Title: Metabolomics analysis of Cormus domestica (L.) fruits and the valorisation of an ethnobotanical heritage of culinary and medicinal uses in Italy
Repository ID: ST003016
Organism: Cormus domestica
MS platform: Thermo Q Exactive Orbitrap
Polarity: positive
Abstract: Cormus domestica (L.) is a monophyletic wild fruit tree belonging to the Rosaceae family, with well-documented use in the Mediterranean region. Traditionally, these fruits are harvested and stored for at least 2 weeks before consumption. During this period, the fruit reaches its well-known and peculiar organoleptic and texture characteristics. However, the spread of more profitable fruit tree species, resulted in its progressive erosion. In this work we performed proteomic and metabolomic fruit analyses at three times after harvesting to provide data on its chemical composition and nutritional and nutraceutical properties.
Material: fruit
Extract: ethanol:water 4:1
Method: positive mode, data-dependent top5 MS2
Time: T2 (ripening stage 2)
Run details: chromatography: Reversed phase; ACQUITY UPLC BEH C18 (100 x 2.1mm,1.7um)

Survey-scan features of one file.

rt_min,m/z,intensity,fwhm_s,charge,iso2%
5.13,355.1726,1.6e6,6,1,-
5.13,225.1105,1.2e6,10,-,-
5.13,302.1961,1.1e6,4,-,-
5.13,274.1648,1.1e6,3,-,-
5.13,336.2015,7.8e5,4,-,-
5.13,306.2275,7.7e5,7,-,-
5.13,357.1310,6.7e5,6,-,-
5.15,405.1729,3.6e6,3,-,-
5.15,197.1172,3.4e6,4,-,-
5.15,218.1386,2.8e6,4,-,-
5.15,379.0998,1.5e6,3,-,-
5.15,400.2175,1.3e6,3,-,-
5.15,215.1279,1.3e6,4,-,-
5.15,374.1443,1.2e6,3,-,-
5.15,253.1408,1.0e6,8,-,-
5.16,183.1015,3.0e6,9,1,-
5.16,136.9895,2.2e6,197,-,-
5.16,239.0888,2.1e6,3,-,-
5.16,137.0960,1.8e6,7,-,-
5.16,415.1937,1.7e6,4,-,-
5.16,266.1597,1.5e6,3,-,-
5.16,201.1121,1.5e6,4,-,-
5.16,246.1699,1.3e6,4,-,-
5.16,153.0337,1.2e6,199,-,-
5.16,287.0891,1.0e6,3,-,-
5.17,294.1911,5.5e6,4,-,-
5.17,273.0756,3.2e6,4,-,-
5.17,457.1103,2.7e6,3,-,-
5.17,345.1519,2.3e6,4,-,-
5.17,509.2203,1.7e6,3,-,-
5.17,495.2419,1.7e6,4,-,-
5.17,162.9915,1.4e6,19,-,-
5.17,387.1989,1.1e6,11,-,-
5.17,299.1467,7.3e5,6,-,-
5.19,419.2249,3.8e6,3,1,-
5.19,299.1829,2.8e6,4,-,-
5.19,309.1308,1.8e6,6,-,-
5.19,297.1309,1.6e6,6,-,-
5.19,385.1832,9.8e5,5,-,-
5.19,235.1903,9.1e5,5,-,-
5.19,332.2066,8.3e5,6,-,-
5.19,397.2430,7.0e5,6,-,-
5.20,517.2253,5.7e6,4,1,-
5.20,153.1273,2.4e6,5,-,-
5.20,512.2701,2.1e6,4,-,-
5.21,249.1115,4.8e6,4,1,-
5.21,121.1011,3.8e6,4,-,-
5.21,227.1277,3.2e6,5,-,-
5.21,411.1988,3.2e6,6,1,-
5.21,209.1535,3.2e6,5,-,-
5.21,579.1707,2.3e6,3,-,-
5.21,389.2168,2.3e6,3,-,-
5.21,149.0960,1.0e6,5,-,-
5.21,272.1856,8.1e5,5,-,-
5.23,364.1965,5.8e6,4,1,-
5.23,211.1300,3.1e6,11,1,-
5.23,171.1378,2.1e6,6,-,-
5.23,575.2098,1.8e6,6,-,-
5.23,435.0897,1.7e6,3,-,-
5.23,131.0338,1.4e6,5,-,-
5.23,385.1259,1.2e6,3,-,-
5.23,202.1437,1.1e6,3,-,-
5.23,623.2307,9.8e5,4,-,-
5.23,191.1429,8.9e5,6,-,-
5.23,438.2574,8.9e5,4,-,-
5.23,417.2094,8.8e5,6,-,-
5.23,215.0550,8.6e5,3,-,-
5.23,244.1543,8.1e5,8,-,-
5.24,357.1519,1.7e6,4,-,-
5.24,177.0545,8.5e5,4,-,-
5.24,209.0809,6.6e5,5,-,-
5.25,127.1116,5.9e6,4,-,-
5.25,213.1094,2.9e6,4,-,-
5.25,324.2016,2.5e6,3,-,-
5.25,262.1649,2.3e6,6,-,-
5.25,461.1991,2.2e6,3,-,-
5.25,505.2043,1.9e6,2,-,-
5.25,307.1751,1.7e6,3,-,-
5.25,345.1309,1.5e6,4,-,-
5.25,352.2329,1.2e6,3,-,-
5.25,145.1222,1.1e6,4,-,-
5.25,409.1831,1.0e6,4,-,-
5.25,83.0854,9.2e5,5,-,-
5.25,218.1386,7.3e5,3,-,-
5.25,283.0941,6.7e5,6,-,-
5.27,267.1202,7.1e6,6,1,-
5.27,290.1962,4.8e6,6,1,-
5.27,285.1308,3.7e6,4,-,-
5.27,419.2250,3.2e6,3,-,-
5.27,439.2172,1.2e6,3,-,-
5.27,207.1378,1.1e6,5,-,-
5.27,172.1330,1.0e6,15,-,-
5.27,337.1620,1.0e6,4,-,-
5.27,308.2067,8.2e5,4,-,-
5.27,199.1692,7.9e5,5,-,-
5.28,143.0338,2.0e6,21,-,-
5.28,253.1044,1.6e6,4,-,-
5.30,219.0990,5.4e6,3,1,-
5.30,181.0832,3.0e6,4,-,-
5.30,242.1749,1.9e6,3,-,-
5.30,523.3465,1.8e6,4,-,-
5.30,281.0995,1.2e6,3,-,-
5.30,159.1015,1.1e6,4,-,-
5.30,491.3201,8.4e5,3,-,-
5.31,265.1046,1.6e6,4,-,-
5.31,225.1118,1.5e6,4,-,-
5.31,261.1096,9.9e5,7,-,-
5.31,469.3383,9.8e5,3,-,-
5.31,279.1569,8.4e5,5,-,-
5.31,284.1856,8.4e5,6,-,-
5.31,256.1542,8.0e5,6,-,-
5.32,215.0548,6.8e6,3,-,-
5.32,195.0653,4.0e6,3,-,-
5.32,233.0655,3.5e6,3,-,-
5.32,433.0740,3.0e6,3,-,-
5.32,251.0548,3.0e6,3,-,-
5.32,428.1187,2.2e6,4,-,-
5.32,371.1675,2.0e6,4,-,-
5.32,413.1078,1.9e6,3,-,-
5.32,411.0921,1.9e6,4,-,-
5.32,375.1987,1.6e6,3,-,-
5.32,331.1363,1.6e6,4,-,-
5.32,331.1535,1.1e6,3,-,-
5.32,545.1992,9.2e5,6,-,-
5.32,181.0496,6.4e5,5,-,-
5.34,348.7726,2.5e6,2,-,-
5.34,413.1781,1.9e6,3,-,-
5.35,369.1519,6.6e6,4,1,-
5.35,470.3701,2.5e6,3,-,-
5.35,213.1457,1.4e6,10,-,-
5.35,364.1966,1.4e6,3,-,-
5.35,246.1488,7.9e5,3,-,-
5.36,498.4012,6.2e6,3,1,-
5.36,491.2994,1.1e6,3,-,-
5.36,215.1278,9.5e5,7,-,-
5.38,232.1542,2.2e6,4,-,-
5.38,197.0781,1.8e6,9,-,-
5.38,239.0888,1.4e6,4,-,-
5.38,171.1018,1.0e6,18,-,-
5.38,157.0859,9.9e5,6,-,-
5.38,265.1423,9.5e5,6,-,-
5.38,413.2142,7.4e5,9,-,-
5.39,503.2097,2.4e6,4,-,-
5.39,357.1518,1.9e6,3,-,-
5.39,337.1620,1.2e6,4,-,-
5.39,287.1465,1.0e6,6,-,-
5.39,90.9766,6.9e5,64,-,-
5.40,347.1676,5.2e6,3,-,-
5.40,343.1363,3.6e6,4,-,-
5.40,285.1309,2.7e6,4,-,-
5.40,373.1831,2.3e6,3,-,-
5.40,417.1729,2.2e6,3,-,-
5.40,311.1465,1.9e6,4,-,-
5.40,338.1808,1.5e6,3,-,-
5.40,290.1962,1.3e6,3,-,-
5.40,221.1145,1.2e6,6,-,-
5.40,211.0936,1.1e6,8,-,-
5.42,461.1440,2.6e6,3,-,-
5.42,162.9915,1.1e6,4,-,-
5.42,449.1782,1.0e6,4,-,-
5.42,336.2015,8.7e5,4,-,-
5.42,364.2328,6.5e5,3,-,-
5.43,584.4380,3.0e6,3,1,-
5.43,292.7226,2.9e6,3,2,-
5.43,297.1308,8.8e5,7,-,-
5.43,207.0652,7.2e5,3,-,-
5.43,606.4198,6.9e5,3,-,-
5.44,377.2168,4.0e6,3,-,-
5.44,331.1726,3.1e6,3,-,-
5.44,215.1640,2.4e6,4,-,-
5.44,281.0995,1.9e6,3,-,-
5.44,197.1535,1.8e6,4,-,-
5.44,179.1429,6.7e5,3,-,-
5.46,209.1146,7.0e6,5,1,-
5.46,453.1729,3.7e6,4,-,-
5.46,274.2012,3.3e6,4,1,-
5.46,246.1699,3.2e6,5,-,-
5.46,187.1328,2.9e6,4,-,-
5.46,448.2175,2.3e6,3,-,-
5.46,211.1330,1.4e6,6,-,-
5.46,352.2328,1.3e6,4,-,-
5.46,324.2015,8.8e5,4,-,-
5.46,345.1310,8.6e5,4,-,-
5.46,232.1906,8.3e5,3,-,-
5.46,366.2120,8.3e5,3,-,-
5.47,369.1519,4.0e6,4,-,-
5.47,517.2254,3.6e6,4,1,-
5.47,229.1428,2.3e6,6,1,-
5.47,411.1987,1.3e6,8,-,-
5.47,193.1223,1.2e6,7,-,-
5.47,327.1414,1.2e6,29,-,-
5.47,495.2433,1.2e6,3,-,-
5.47,227.1639,7.1e5,5,-,-
5.48,171.1378,1.2e6,5,-,-
5.50,951.1795,4.6e6,3,-,-
5.50,268.0415,2.5e6,4,2,-
5.50,269.1358,1.6e6,6,-,-
5.50,272.5416,1.4e6,6,-,-
5.50,339.1413,1.3e6,11,-,-
5.50,503.0585,9.1e5,4,-,-
